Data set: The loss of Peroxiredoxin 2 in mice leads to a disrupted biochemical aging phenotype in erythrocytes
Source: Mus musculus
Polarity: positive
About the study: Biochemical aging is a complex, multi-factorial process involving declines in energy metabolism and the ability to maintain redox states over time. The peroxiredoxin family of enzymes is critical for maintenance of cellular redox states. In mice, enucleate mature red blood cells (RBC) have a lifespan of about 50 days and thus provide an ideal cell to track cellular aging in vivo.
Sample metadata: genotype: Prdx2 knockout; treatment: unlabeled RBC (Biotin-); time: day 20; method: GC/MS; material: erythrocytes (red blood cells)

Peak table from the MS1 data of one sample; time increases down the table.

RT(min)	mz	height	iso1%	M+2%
6.24	146.2	1.0e5	-	-
6.24	281.2	9.4e4	-	-
6.25	66.2	7.7e4	-	-
6.25	197.1	9.0e4	-	-
6.25	190.9	6.8e4	-	-
6.26	120.2	8.0e4	-	-
6.28	76.9	1.7e5	-	-
6.30	66.1	7.5e4	-	-
6.31	96.2	6.7e4	-	-
6.32	133.1	1.1e5	-	-
6.32	341.1	6.7e4	-	-
6.33	72.1	1.7e5	-	-
6.33	188.0	1.4e5	-	-
6.33	263.2	1.2e5	-	-
6.33	190.2	1.1e5	-	-
6.33	191.2	1.1e5	-	-
6.33	175.0	8.5e4	-	-
6.33	149.2	8.0e4	-	-
6.33	145.5	7.3e4	-	-
6.33	132.4	7.1e4	-	-
6.33	114.1	7.0e4	-	-
6.33	221.2	1.3e5	-	-
6.33	133.3	7.7e4	-	-
6.33	150.1	7.3e4	-	-
6.34	193.1	7.6e4	-	-
6.34	206.5	1.4e5	-	-
6.35	170.2	6.6e4	-	-
6.35	120.1	7.4e4	-	-
6.36	281.2	1.2e5	-	-
6.36	169.3	8.2e4	-	-
6.38	158.2	1.0e5	-	-
6.40	149.1	9.4e4	20	-
6.40	111.9	7.2e4	-	-
6.41	192.3	9.1e4	-	-
6.41	316.4	7.2e4	-	-
6.41	205.1	6.5e4	-	-
6.42	174.2	9.6e4	-	-
6.42	191.1	9.3e4	-	-
6.42	188.2	9.2e4	-	-
6.42	151.3	9.1e4	-	-
